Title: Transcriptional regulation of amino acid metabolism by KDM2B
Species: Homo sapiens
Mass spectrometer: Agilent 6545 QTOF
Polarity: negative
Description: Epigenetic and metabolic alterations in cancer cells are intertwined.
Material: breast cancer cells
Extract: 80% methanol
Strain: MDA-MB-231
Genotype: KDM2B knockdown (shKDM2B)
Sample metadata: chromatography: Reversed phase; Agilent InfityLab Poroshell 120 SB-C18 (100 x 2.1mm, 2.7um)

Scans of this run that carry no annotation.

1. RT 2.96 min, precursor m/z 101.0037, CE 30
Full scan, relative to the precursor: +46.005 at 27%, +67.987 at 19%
57.0329:12%
69.1827:7%
69.9138:7%
72.5125:8%
101.0036:100%

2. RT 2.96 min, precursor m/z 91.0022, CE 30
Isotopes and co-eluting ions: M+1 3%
52.6892:15%
62.0631:18%
62.2882:16%
69.7003:100%
72.9910:17%
75.0783:19%
77.6171:20%
78.2678:20%
78.7038:17%

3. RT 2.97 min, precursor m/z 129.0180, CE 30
80.0785:29%
85.0281:100%
121.8634:33%

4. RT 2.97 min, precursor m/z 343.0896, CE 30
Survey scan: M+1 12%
55.9166:3%
72.9414:3%
75.0074:13%
103.9321:3%
135.0293:25%
267.0743:100%
268.0753:7%
287.3580:3%

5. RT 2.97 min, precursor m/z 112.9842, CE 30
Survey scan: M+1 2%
68.9942:100%
112.9846:5%

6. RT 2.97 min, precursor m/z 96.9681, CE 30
69.6076:5%
78.9574:100%
79.9556:3%

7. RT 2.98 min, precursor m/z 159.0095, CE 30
57.0333:1%
61.9866:1%
63.9829:1%
97.0644:2%
100.0079:6%
101.0037:17%
114.9874:2%
129.8705:1%
130.9824:5%
159.0102:100%

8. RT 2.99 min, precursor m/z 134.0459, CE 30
72.0625:7%
75.0074:9%
92.0241:6%
107.0349:10%
134.0466:100%

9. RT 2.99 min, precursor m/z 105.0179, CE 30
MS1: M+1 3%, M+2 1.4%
59.0124:13%
72.9917:48%
75.0074:15%
105.0178:100%

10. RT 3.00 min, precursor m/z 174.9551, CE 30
72.9917:16%
75.0074:9%
100.0078:25%
101.0036:58%
117.0353:6%
118.9647:9%
131.0151:6%
145.0286:25%
146.0259:34%
146.9594:100%

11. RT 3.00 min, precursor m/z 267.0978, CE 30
135.0295:100%
136.0347:2%
193.0963:1%
237.0867:1%

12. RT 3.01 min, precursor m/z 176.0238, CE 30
72.9916:3%
75.0074:5%
78.9574:100%
100.0078:32%
101.0036:100%
117.0353:3%
118.9647:3%
131.0149:9%
133.0291:7%
145.0285:10%
146.0258:75%
146.9592:22%
158.9246:39%
174.0090:5%

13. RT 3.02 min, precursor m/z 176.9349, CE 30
78.9574:100%
92.9947:4%
100.0077:14%
101.0036:99%
113.0007:4%
131.0152:6%
133.0293:13%
134.0246:2%
141.8672:4%
146.0258:39%
158.9246:34%
174.0090:3%
175.0038:17%
176.9345:54%

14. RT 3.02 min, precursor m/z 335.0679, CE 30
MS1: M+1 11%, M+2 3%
56.9158:5%
63.9610:10%
72.9384:7%
73.9817:5%
113.9997:12%
135.0297:28%
145.0616:20%
177.7971:6%
217.1876:5%
267.0748:100%
268.0753:5%
269.3329:6%

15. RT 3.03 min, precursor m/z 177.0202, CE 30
78.9574:100%
92.9947:3%
100.0077:12%
101.0036:97%
113.0007:2%
131.0137:6%
133.0307:11%
134.0260:2%
141.8672:2%
146.0257:27%
147.0285:2%
158.9246:37%
174.0090:2%
175.0039:17%

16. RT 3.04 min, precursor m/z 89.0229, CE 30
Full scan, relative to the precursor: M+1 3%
60.9915:2%
71.0123:3%
87.0074:2%
89.0232:100%

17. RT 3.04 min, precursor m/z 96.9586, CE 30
78.9574:100%
79.9558:4%
96.9584:90%

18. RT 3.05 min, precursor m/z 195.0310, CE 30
61.0087:3%
75.0074:1%
89.0034:8%
96.9683:2%
114.0551:9%
115.0576:1%
116.0591:1%
116.9981:4%
130.9910:6%
158.8449:2%
160.8403:100%
190.9990:3%
193.0153:3%
195.0301:3%

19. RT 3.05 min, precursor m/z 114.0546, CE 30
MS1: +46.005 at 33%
50.9274:6%
56.6447:6%
60.3008:6%
64.2365:6%
68.9942:100%
72.9408:8%

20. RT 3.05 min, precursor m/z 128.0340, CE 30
50.0844:26%
71.5373:53%
124.5298:27%
128.0344:100%

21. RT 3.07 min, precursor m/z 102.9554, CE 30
59.0124:44%
71.2946:100%
76.5922:41%
86.0607:38%

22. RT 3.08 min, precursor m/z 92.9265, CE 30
79.8520:17%
92.9264:100%

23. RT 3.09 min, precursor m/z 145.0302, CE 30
87.0244:25%
100.0077:7%
101.0036:25%
108.9455:6%
145.0298:100%

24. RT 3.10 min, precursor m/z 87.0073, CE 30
61.5597:29%
66.6096:24%
72.6662:27%
87.0074:100%

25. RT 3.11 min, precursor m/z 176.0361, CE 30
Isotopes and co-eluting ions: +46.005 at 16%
72.9916:4%
75.0074:4%
78.9574:84%
100.0078:29%
101.0036:100%
113.0007:3%
131.0139:7%
133.0296:9%
145.0284:5%
146.0258:60%
146.9594:8%
158.9246:31%
174.0088:7%
176.0341:9%

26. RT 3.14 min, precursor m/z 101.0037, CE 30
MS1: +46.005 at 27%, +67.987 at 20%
56.2297:8%
69.8578:8%
70.6740:9%
72.5096:10%
78.0450:9%
101.0036:100%

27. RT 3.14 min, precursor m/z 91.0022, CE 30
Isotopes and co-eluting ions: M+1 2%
50.6079:63%
62.3119:69%
72.9384:100%
75.4903:68%
84.2790:68%
89.4342:61%

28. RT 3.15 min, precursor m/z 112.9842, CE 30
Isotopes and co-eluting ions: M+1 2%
65.9037:1%
68.9942:100%
69.6977:8%
97.7153:1%
112.9844:5%

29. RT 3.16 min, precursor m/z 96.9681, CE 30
78.9574:100%
79.9557:4%

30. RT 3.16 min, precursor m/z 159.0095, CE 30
78.9574:1%
97.0644:2%
100.0078:8%
101.0035:20%
102.9868:1%
115.0190:2%
130.9824:7%
159.0102:100%

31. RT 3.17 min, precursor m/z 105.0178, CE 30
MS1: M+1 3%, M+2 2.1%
59.0124:15%
72.9915:61%
75.0074:17%
90.9880:8%
105.0177:100%

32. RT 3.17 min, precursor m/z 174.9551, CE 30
55.9734:2%
72.9917:15%
75.0074:8%
100.0077:26%
101.0036:55%
108.1048:2%
113.0589:3%
117.0353:3%
118.9647:7%
131.0137:7%
135.8562:2%
145.0285:21%
146.0259:33%
146.9593:100%

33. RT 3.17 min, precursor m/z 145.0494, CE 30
72.9390:31%
87.0074:44%
101.0036:100%

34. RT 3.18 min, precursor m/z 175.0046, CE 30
72.9916:12%
74.0221:2%
75.0074:7%
94.9104:3%
100.0078:31%
101.0037:56%
117.0353:4%
118.9647:6%
130.0180:4%
131.0151:8%
145.0287:26%
146.0257:48%
146.9593:100%
160.9758:3%

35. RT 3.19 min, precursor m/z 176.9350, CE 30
78.9574:81%
92.9947:3%
100.0078:13%
101.0036:100%
113.0007:2%
131.0148:7%
133.0293:8%
141.8672:4%
146.0258:38%
147.0285:2%
158.9247:30%
174.0068:3%
175.0039:19%
176.9346:41%

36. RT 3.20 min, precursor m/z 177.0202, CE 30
75.0074:2%
78.9574:95%
92.9947:3%
100.0078:13%
101.0036:100%
113.0007:3%
131.0151:4%
133.0296:9%
141.8672:3%
146.0258:31%
147.0285:2%
158.9247:28%
174.0068:3%
175.0037:18%

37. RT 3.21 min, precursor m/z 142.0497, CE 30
58.4710:32%
60.4636:34%
61.5245:29%
62.4788:28%
71.4307:76%
72.4452:35%
90.9551:33%
119.0251:36%
123.6696:31%
142.0501:100%

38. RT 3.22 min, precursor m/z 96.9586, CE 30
71.3695:1%
78.9574:100%
79.9557:3%
96.9584:89%

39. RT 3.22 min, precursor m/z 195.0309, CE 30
61.0087:4%
75.0074:1%
89.0033:7%
96.9683:2%
116.9981:3%
123.0445:1%
130.9909:7%
158.8449:2%
160.8403:100%
162.8380:1%
190.9990:3%
193.0153:4%
195.0301:2%

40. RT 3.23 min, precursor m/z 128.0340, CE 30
71.5345:45%
79.1046:23%
88.5448:27%
126.2854:23%
128.0344:100%

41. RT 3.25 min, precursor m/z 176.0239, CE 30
72.9916:4%
75.0074:4%
78.9574:77%
100.0076:31%
101.0035:100%
113.0007:4%
118.9647:5%
131.0151:9%
133.0294:6%
145.0300:11%
146.0257:64%
146.9608:32%
158.9247:33%
174.0068:6%

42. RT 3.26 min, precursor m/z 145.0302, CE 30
71.2513:18%
74.1237:7%
75.7261:7%
87.0244:35%
101.0036:30%
145.0300:100%

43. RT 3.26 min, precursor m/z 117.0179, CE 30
62.8255:30%
73.0277:100%
88.2720:29%
99.9243:48%

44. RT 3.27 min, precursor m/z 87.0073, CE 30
51.4155:23%
52.1921:21%
72.6638:36%
87.0075:100%

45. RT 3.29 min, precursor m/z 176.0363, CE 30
72.9916:3%
75.0074:3%
78.9574:74%
100.0077:30%
101.0036:100%
131.0152:8%
133.0297:6%
145.0284:5%
146.0258:66%
146.9593:10%
147.9630:3%
158.9247:30%
174.0092:6%
176.0346:11%

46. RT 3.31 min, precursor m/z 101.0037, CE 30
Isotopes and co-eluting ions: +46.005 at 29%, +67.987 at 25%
51.1935:6%
52.0294:6%
70.7959:23%
81.4498:6%
94.5736:6%
101.0035:100%

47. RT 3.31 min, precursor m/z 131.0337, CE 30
51.6608:21%
55.6704:20%
78.3145:21%
83.8462:23%
87.0436:100%
93.0619:24%

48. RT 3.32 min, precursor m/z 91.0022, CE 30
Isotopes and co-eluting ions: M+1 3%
53.0784:96%
55.9059:100%
61.9177:89%
72.0230:77%
72.8864:81%
72.9910:74%
74.0082:85%
79.9570:92%
83.0609:86%
89.0153:97%

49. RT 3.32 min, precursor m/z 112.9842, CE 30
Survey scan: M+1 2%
54.4342:1%
56.5849:1%
68.9943:100%
71.1214:3%
112.9837:6%

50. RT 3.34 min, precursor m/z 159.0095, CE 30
57.0333:1%
67.0376:1%
97.0281:2%
100.0080:7%
101.0036:17%
102.0896:1%
108.8733:1%
114.9874:2%
117.9947:1%
129.8846:1%
130.9824:6%
159.0102:100%

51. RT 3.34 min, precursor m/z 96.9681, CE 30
78.9574:100%
79.9558:4%

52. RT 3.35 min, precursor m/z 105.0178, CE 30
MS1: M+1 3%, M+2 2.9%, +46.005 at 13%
59.0124:20%
72.9915:79%
75.0074:16%
105.0178:100%

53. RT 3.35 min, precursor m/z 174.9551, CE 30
64.0003:2%
72.9917:13%
75.0074:10%
100.0077:33%
101.0036:62%
117.0353:4%
118.9647:10%
130.0180:3%
131.0151:9%
145.0283:26%
146.0257:42%
146.9593:100%

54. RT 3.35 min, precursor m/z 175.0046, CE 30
72.9917:12%
75.0074:7%
100.0078:27%
101.0037:52%
117.0353:4%
118.9647:5%
130.0180:2%
131.0137:7%
132.0338:2%
145.0286:20%
146.0259:46%
146.9593:100%
147.9630:2%
157.0506:2%

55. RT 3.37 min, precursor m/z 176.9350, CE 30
78.9574:69%
92.9947:2%
100.0079:12%
101.0036:100%
102.0065:1%
113.0007:3%
131.0148:6%
133.0294:8%
141.8672:2%
146.0258:33%
158.9246:22%
174.0090:2%
175.0041:19%
176.9345:35%

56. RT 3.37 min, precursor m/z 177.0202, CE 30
58.9931:1%
78.9574:77%
92.9947:3%
100.0077:11%
101.0036:100%
102.0065:2%
113.0007:3%
131.0135:6%
133.0293:6%
141.8672:3%
146.0257:26%
158.9247:31%
174.0090:2%
175.0038:17%

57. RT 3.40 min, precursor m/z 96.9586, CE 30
78.9574:98%
79.9556:5%
96.9583:100%

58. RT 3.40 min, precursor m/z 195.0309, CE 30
61.0087:4%
75.0068:2%
89.0034:11%
96.9683:2%
104.9985:2%
116.9981:3%
130.9909:7%
146.0258:2%
158.8449:2%
160.8403:100%
182.2178:1%
190.9990:4%
193.0153:5%
195.0301:3%

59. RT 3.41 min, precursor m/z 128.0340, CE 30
55.6011:41%
71.5368:74%
86.5627:44%
88.7744:49%
128.0344:100%

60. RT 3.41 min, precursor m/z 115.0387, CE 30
68.9942:47%
69.9610:47%
72.9372:44%
92.9224:44%
98.0238:100%
